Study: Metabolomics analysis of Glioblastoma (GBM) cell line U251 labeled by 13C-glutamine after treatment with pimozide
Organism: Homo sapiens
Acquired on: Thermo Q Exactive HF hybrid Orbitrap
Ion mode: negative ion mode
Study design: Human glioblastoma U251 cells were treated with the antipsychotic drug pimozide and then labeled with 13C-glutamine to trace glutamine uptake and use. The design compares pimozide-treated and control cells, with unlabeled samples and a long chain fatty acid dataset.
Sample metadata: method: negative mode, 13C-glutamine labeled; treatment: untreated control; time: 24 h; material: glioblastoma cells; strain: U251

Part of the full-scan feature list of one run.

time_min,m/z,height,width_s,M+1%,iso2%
5.48,167.837,9.0e5,16,-,-
5.48,171.832,6.4e5,16,-,-
5.48,133.014,3.7e5,17,-,-
5.49,173.829,1.7e5,15,-,-
5.50,136.863,2.4e5,28,-,-
5.54,208.934,3.6e5,11,-,-
5.55,196.902,2.2e5,38,-,-
5.56,165.019,4.0e5,25,10,-
5.56,121.029,2.1e5,72,-,-
5.56,213.880,1.4e6,38,-,-
5.56,246.937,4.9e5,41,-,-
5.56,260.965,3.3e5,11,-,-
5.57,245.947,1.6e5,26,-,-
5.57,215.876,5.8e5,38,-,-
5.57,170.024,2.0e5,2,-,-
5.57,187.942,3.5e5,13,-,-
5.57,262.962,2.1e5,10,-,-
5.58,146.028,6.2e5,5,-,-
5.58,177.903,5.8e5,36,-,-
5.58,248.932,2.8e5,28,-,-
5.58,209.045,3.0e5,25,-,-
5.59,195.905,3.0e5,14,-,-
5.60,210.931,2.4e5,10,-,-
5.61,185.022,2.1e5,3,-,-
5.64,326.919,1.9e5,4,-,-
5.64,254.881,2.1e5,4,-,-
5.64,220.766,1.9e5,3,-,-
5.64,252.884,1.6e5,4,-,-
5.65,180.842,4.3e5,3,-,-
5.65,204.791,3.1e5,3,-,-
5.65,361.780,2.7e5,3,-,-
5.65,306.912,2.5e5,4,15,49
5.65,208.786,2.3e5,3,-,-
5.65,359.783,2.1e5,3,-,-
5.65,257.733,6.8e5,3,-,-
5.65,303.681,4.2e5,2,-,-
5.65,343.721,3.4e5,2,-,-
5.65,224.763,3.1e5,3,-,-
5.65,241.757,2.7e5,2,-,-
5.65,199.816,2.1e5,3,-,-
5.65,305.763,2.0e5,3,-,-
5.65,345.719,6.9e5,2,9,71
5.65,259.731,6.7e5,3,-,-
5.65,206.789,4.9e5,3,-,-
5.65,178.844,4.3e5,3,-,-
5.65,222.765,4.2e5,3,-,-
5.65,301.683,3.3e5,2,-,-
5.65,261.729,2.7e5,3,-,-
5.65,255.735,2.7e5,3,-,-
5.65,250.739,1.8e5,2,-,-
5.65,243.754,1.6e5,2,-,-
5.65,305.679,2.3e5,2,-,-
5.66,233.048,2.0e5,60,-,-
5.66,662.102,5.3e5,29,-,-
5.66,227.970,6.9e5,3,-,-
5.66,215.781,4.3e5,5,-,-
5.66,211.786,3.2e5,5,-,-
5.67,225.972,6.9e5,3,-,-
5.67,176.817,3.1e5,5,-,-
5.67,213.784,6.4e5,5,-,-
5.67,178.815,5.1e5,5,-,-
5.67,180.813,2.7e5,5,-,-
5.70,116.035,4.0e5,11,-,-
5.70,245.971,2.8e5,7,-,-
5.70,98.025,2.5e5,11,-,-
5.70,279.033,1.7e5,6,-,-
5.71,276.054,3.1e5,5,19,20
5.71,131.035,2.5e5,10,-,-
5.71,287.982,1.9e5,5,-,-
5.72,152.047,8.1e5,8,-,-
5.72,277.038,1.7e5,6,-,-
5.72,201.957,1.6e5,7,-,-
5.73,267.073,6.9e5,3,11,-
5.73,129.019,1.2e6,8,-,-
5.74,171.831,6.7e5,6,-,-
5.74,167.837,9.6e5,6,-,-
5.75,169.834,1.3e6,6,-,-
5.75,173.829,1.7e5,5,-,-
5.76,94.981,1.0e6,3,-,-
5.76,158.020,2.0e5,4,-,-
5.77,155.010,1.2e6,4,6,-
5.77,111.020,7.5e5,4,-,-
5.77,159.023,6.7e5,4,-,-
5.77,114.030,4.1e5,4,-,-
5.77,270.910,2.3e5,9,-,-
5.77,315.833,1.1e6,5,-,-
5.77,319.826,2.1e5,5,-,-
5.78,369.860,1.9e5,4,-,-
5.79,171.009,1.7e5,32,-,-
5.80,299.022,1.7e5,4,-,-
5.81,162.023,6.0e5,11,-,-
5.81,228.980,3.3e5,11,-,-
5.81,187.072,6.5e5,7,-,-
5.81,305.044,1.8e5,4,-,-
5.81,246.001,1.8e5,3,-,-
5.81,226.985,1.4e6,8,-,-
5.81,232.059,1.1e6,3,11,-
5.81,269.054,9.2e5,3,11,33
5.81,324.913,5.8e5,3,17,80
5.81,176.056,5.4e5,3,-,-
5.81,262.962,4.0e5,4,-,-
5.81,193.026,3.7e5,4,-,-
5.81,304.962,2.2e5,3,25,-
5.82,167.018,6.3e5,24,-,-
5.82,244.005,5.2e5,3,5,-
5.82,260.059,3.7e5,3,18,-
5.82,222.030,2.4e5,3,-,-
5.82,147.044,5.4e5,3,15,-
5.82,302.966,3.5e5,3,20,-
5.83,207.049,2.8e5,3,-,-
5.83,267.016,1.7e5,6,-,-
5.83,159.030,4.4e5,10,-,-
5.83,195.013,1.8e5,5,-,-
5.87,179.841,6.5e5,4,-,-
5.87,329.856,1.7e5,4,-,-
5.87,181.838,5.4e5,4,-,-
5.87,174.840,1.1e6,4,-,-
5.87,167.837,5.3e5,3,-,-
5.87,319.826,1.6e5,4,-,-
5.88,172.842,1.1e6,4,-,-
5.88,234.850,3.1e5,4,-,-
5.88,198.808,9.1e5,5,-,-
5.88,169.834,7.3e5,3,-,-
5.88,261.812,9.2e5,5,-,-
5.88,196.811,7.3e5,5,-,-
5.88,157.037,7.1e5,3,-,-
5.88,171.832,3.7e5,3,-,-
5.88,176.837,3.6e5,4,-,-
5.88,183.834,1.6e5,4,-,-
5.89,203.799,3.8e5,5,-,-
5.89,69.009,2.6e5,97,-,-
5.89,177.845,1.8e5,5,-,-
5.89,256.822,1.4e6,5,-,-
5.89,258.818,1.3e6,5,-,-
5.89,253.826,1.1e6,6,-,-
5.89,219.845,8.1e5,5,-,-
5.89,221.842,5.6e5,5,-,-
5.89,315.833,4.8e5,4,-,-
5.89,260.815,4.4e5,5,-,-
5.89,317.830,4.0e5,4,-,-
5.89,327.859,2.0e5,4,-,-
5.89,232.853,4.3e5,4,-,-
5.91,219.078,2.5e5,12,22,-
5.92,243.062,3.2e5,3,-,-
5.93,92.928,4.1e5,10,-,-
5.93,94.925,2.7e5,10,-,-
5.93,189.039,8.1e5,4,-,-
5.93,290.928,5.6e5,3,9,89
5.93,187.043,5.6e5,51,-,-
5.93,176.056,3.8e5,4,-,-
5.93,188.056,2.7e5,11,-,-
5.93,244.005,2.2e5,4,-,-
5.93,207.049,4.5e5,3,-,-
5.93,267.016,2.9e5,4,17,-
5.93,304.962,2.7e5,3,18,-
5.93,195.013,2.3e5,4,-,-
5.93,294.922,1.7e5,3,-,-
5.93,198.074,6.6e5,3,-,-
5.93,210.931,4.3e5,4,-,-
5.94,215.032,1.9e5,11,-,-
5.94,276.017,1.7e5,4,-,-
5.94,302.966,5.7e5,3,18,-
5.94,178.054,3.3e5,9,-,-
5.94,226.075,2.4e5,3,-,-
5.95,455.124,3.9e5,3,23,-
5.98,172.843,2.6e5,3,-,-
5.98,256.822,1.3e6,5,-,-
5.98,253.826,1.1e6,5,-,-
5.98,261.812,7.5e5,5,-,-
5.98,232.854,3.0e5,4,-,-
5.98,174.839,2.6e5,3,-,-
5.98,234.851,2.2e5,4,-,-
5.98,334.882,2.0e5,5,-,-
5.98,336.879,1.8e5,5,-,-
5.99,118.924,2.0e5,5,11,-
5.99,258.818,1.2e6,5,-,-
5.99,219.845,7.6e5,5,-,-
5.99,315.833,6.9e5,5,13,85
5.99,169.834,6.4e5,3,-,-
5.99,221.842,5.1e5,5,-,-
5.99,179.841,2.7e5,4,-,-
5.99,369.860,1.8e5,6,-,-
5.99,167.837,4.8e5,3,-,-
5.99,260.815,3.9e5,5,-,-
5.99,171.832,3.4e5,3,-,-
5.99,181.838,2.2e5,4,-,-
5.99,319.826,1.7e5,4,-,-
6.01,271.069,4.1e5,3,15,-
6.01,299.070,2.0e5,3,10,-
6.04,172.958,5.3e5,51,-,-
6.04,228.980,3.9e5,12,-,-
6.04,169.014,2.7e5,13,-,-
6.04,105.019,2.5e5,11,-,-
6.04,187.942,2.4e5,11,-,-
6.04,232.932,1.7e5,11,-,-
6.04,218.086,1.7e5,6,-,-
6.05,137.987,1.8e5,7,-,-
6.05,231.931,1.3e6,12,-,-
6.05,167.018,7.9e5,6,-,-
6.05,166.051,1.8e5,9,-,-
6.06,189.039,7.7e5,4,9,-
6.06,165.019,3.8e5,12,-,-
6.06,198.075,6.9e5,3,8,-
6.06,193.017,5.7e5,60,-,-
6.06,290.928,3.6e5,3,6,-
6.06,142.982,2.7e5,43,-,-
6.06,267.016,2.6e5,4,20,34
6.06,195.013,2.1e5,5,-,-
6.07,207.049,4.1e5,3,-,-
6.07,269.054,4.1e5,3,10,-
6.07,155.002,3.2e5,41,-,-
6.07,226.075,2.7e5,3,-,-
6.07,227.985,2.1e5,12,-,-
6.08,292.925,3.2e5,3,-,-
6.08,297.822,1.6e5,3,-,-
6.08,209.045,2.9e5,6,-,-
6.08,299.022,1.8e5,6,-,-
6.08,218.962,1.8e5,58,-,-
6.09,127.001,6.1e5,61,-,-
6.09,98.972,3.5e5,59,-,-
6.09,115.040,2.1e5,19,-,-
6.10,261.812,7.8e5,4,4,-
6.10,232.853,2.2e5,3,-,-
6.10,234.850,2.2e5,2,-,-
6.11,257.878,1.7e5,2,-,-
6.12,104.954,2.1e5,6,-,-
6.12,151.061,3.3e5,5,-,-
6.12,257.062,1.9e5,5,-,-
6.13,182.871,2.3e5,3,-,-
6.14,181.837,9.3e5,6,-,-
6.14,179.841,1.1e6,7,-,-
6.14,183.834,3.0e5,6,-,-
6.14,222.100,1.8e5,4,-,-
6.14,258.056,5.9e5,6,-,-
6.15,197.067,2.2e5,3,-,-
6.15,132.012,8.1e5,4,-,-
6.16,188.041,1.8e5,2,-,-
6.17,189.035,7.3e5,5,-,-
6.17,205.840,7.1e5,6,-,-
6.17,115.004,5.6e5,7,-,-
6.17,202.802,3.1e5,9,-,-
6.18,136.024,1.3e6,6,-,-
6.18,203.799,9.8e5,10,-,-
6.18,119.017,4.1e5,6,-,-
6.18,150.039,2.5e5,3,-,-
6.18,165.019,2.5e5,4,-,-
6.18,186.017,1.8e5,2,-,-
6.19,207.836,6.4e5,6,-,-
6.19,184.020,4.6e5,3,-,-
6.19,282.084,7.9e5,4,-,-
6.19,228.980,3.5e5,4,-,-
6.19,149.047,3.3e5,5,-,-
6.19,209.834,2.6e5,5,-,-
6.19,125.873,2.0e5,4,-,-
6.19,162.023,6.8e5,5,-,-
6.19,173.843,6.0e5,9,-,-
6.19,227.985,5.3e5,4,-,-
6.19,338.943,4.9e5,3,26,-
6.19,244.995,3.5e5,4,-,-
6.19,303.966,2.7e5,5,-,-
6.19,356.994,2.6e5,4,-,-
6.19,263.963,2.4e5,3,-,-
6.19,218.067,1.9e5,2,-,-
6.19,178.054,1.7e5,3,-,-
6.19,344.994,1.7e5,3,-,-
6.19,284.956,1.6e5,2,-,-
6.19,342.998,1.6e5,3,-,-
6.20,170.848,2.8e5,9,-,-
6.20,264.959,2.5e5,2,-,-
6.20,340.940,2.1e5,2,-,-
6.20,177.845,2.1e5,10,-,-
6.20,192.024,2.0e5,6,-,-
6.20,327.860,1.6e5,2,-,-
6.20,243.000,1.9e5,1,-,-
6.20,378.974,1.6e5,2,-,-
6.20,176.837,1.6e6,10,-,-
6.20,309.112,6.1e5,3,8,-
6.20,171.832,3.7e5,4,-,-
6.20,247.093,2.5e5,3,-,-
6.20,178.834,2.2e5,6,-,-
6.20,177.837,1.6e5,7,-,-
6.21,167.837,5.3e5,6,-,-
6.21,267.016,3.9e5,3,-,-
6.21,225.989,3.0e5,4,-,-
6.21,168.991,2.4e5,3,-,-
6.21,169.834,7.1e5,5,-,-
6.21,193.026,6.7e5,6,-,-
6.21,175.840,5.5e5,10,-,-
6.21,170.833,1.9e5,3,-,-
6.21,195.033,1.6e5,2,-,-
6.21,354.998,2.5e5,3,-,-
6.21,197.999,1.6e5,4,-,-
6.21,128.035,2.0e5,2,-,-
6.23,239.044,2.8e5,6,-,-
6.25,328.045,1.8e5,4,-,-
6.25,203.067,1.2e6,7,-,-
6.25,126.020,5.9e5,11,-,-
6.25,173.057,3.0e5,7,-,-
6.26,144.030,1.5e6,7,8,-
6.28,157.077,2.4e5,3,-,-
6.28,220.081,3.2e5,3,-,-
6.28,255.054,2.8e5,3,-,-
6.28,232.854,2.5e5,9,-,-
6.29,358.145,2.1e5,3,-,-
6.29,256.822,1.3e6,10,-,-
6.29,253.827,1.1e6,10,-,-
6.29,187.043,1.6e5,4,-,-
6.29,258.818,1.3e6,10,-,-
6.29,234.850,2.0e5,7,-,-
6.30,219.845,8.9e5,11,-,-
6.30,261.812,7.9e5,11,-,-
6.30,221.842,5.5e5,10,-,-
6.30,213.880,4.8e5,16,-,-
6.30,260.815,4.4e5,10,-,-
6.30,611.145,1.1e6,31,-,-
6.30,616.162,5.5e5,24,23,-
6.30,505.988,3.9e5,24,-,-
6.30,215.877,1.9e5,7,-,-
6.31,221.093,1.9e5,3,-,-
6.31,317.830,1.6e5,3,-,-
6.31,168.078,3.2e5,2,-,-
6.31,315.833,1.9e5,4,-,-
6.33,130.889,2.3e5,7,-,-
6.33,305.068,1.8e5,4,-,-
6.35,196.075,1.0e6,2,5,29
6.35,146.082,5.6e5,2,-,-
6.35,165.034,5.3e5,3,-,-
6.35,267.016,4.6e5,5,-,-
6.35,167.019,7.6e5,6,-,-
6.35,150.023,4.6e5,3,-,-
6.35,364.889,3.6e5,6,17,-
6.35,249.110,3.2e5,3,-,-
6.35,151.874,3.2e5,20,-,-
6.35,612.148,2.9e5,24,-,-
6.35,187.109,2.5e5,4,-,-
6.35,160.062,1.9e5,3,-,-
6.35,443.169,1.6e5,3,-,-
6.35,220.065,1.6e5,2,-,-
6.36,154.869,7.4e5,20,-,-
6.36,168.833,1.8e5,3,-,-
6.36,216.036,5.2e5,4,-,-
6.36,178.073,2.0e5,2,-,-
6.36,320.062,3.5e5,7,-,-
6.36,197.999,3.3e5,7,-,-
6.36,166.051,6.1e5,2,-,-
6.36,356.994,3.1e5,7,-,-
6.36,138.056,2.8e5,2,-,-
6.36,415.174,1.6e5,1,-,-
6.37,333.799,4.9e5,8,-,-
6.37,244.996,4.5e5,8,-,-
6.37,342.997,3.6e5,4,-,-
6.37,368.882,2.8e5,4,-,-
6.37,297.822,4.2e5,6,-,-
6.37,299.819,3.1e5,5,-,-
6.37,337.793,2.2e5,5,-,-
6.37,306.076,2.0e5,2,-,-
6.37,324.914,1.7e5,1,-,-
6.38,304.962,1.6e6,8,-,-
6.38,174.947,2.9e5,4,-,-
6.38,225.989,7.0e5,8,-,-
6.38,234.920,6.2e5,10,-,-
6.38,284.955,5.2e5,6,15,15
6.38,320.977,3.7e5,6,-,-
6.38,344.994,3.4e5,3,-,-
6.38,414.964,3.3e5,4,-,-
6.38,364.929,3.2e5,4,-,-
6.38,276.913,2.2e5,2,-,-
6.38,278.910,1.8e5,2,-,-
6.38,335.796,4.9e5,7,-,-
6.38,431.169,2.1e5,3,-,-
6.38,312.909,2.0e5,3,-,-
6.38,275.054,3.6e5,5,-,-
6.38,380.944,1.6e5,3,-,-
6.39,162.023,1.2e6,7,5,-
6.39,303.966,9.0e5,7,-,-
6.39,287.911,5.5e5,5,-,-
6.39,128.999,2.4e5,2,-,-
6.39,218.033,1.9e5,3,-,-
6.39,290.904,1.2e6,9,15,-
6.39,362.933,9.9e5,4,28,-
6.39,232.924,7.5e5,5,-,-
6.39,366.885,5.9e5,5,-,-
6.39,289.907,5.5e5,9,-,-
6.39,196.902,2.3e5,6,-,-
6.39,179.056,2.0e5,2,-,-
6.39,344.923,1.7e5,1,-,-
6.39,354.997,4.3e5,8,-,-
6.39,117.929,1.9e5,1,-,-
6.40,330.919,2.0e5,4,-,-
6.40,211.930,1.5e6,10,-,-
6.40,357.132,2.5e5,5,-,-
6.40,393.277,2.0e5,2,-,-
6.40,228.980,4.6e5,8,-,-
6.40,242.999,2.9e5,8,-,-
6.42,227.985,7.2e5,8,-,-
6.42,316.081,2.3e5,2,-,-
6.42,156.866,4.5e5,21,-,-
6.42,305.018,2.4e5,3,-,-
6.42,88.988,2.0e5,2,-,-
6.42,157.863,8.2e5,20,-,-
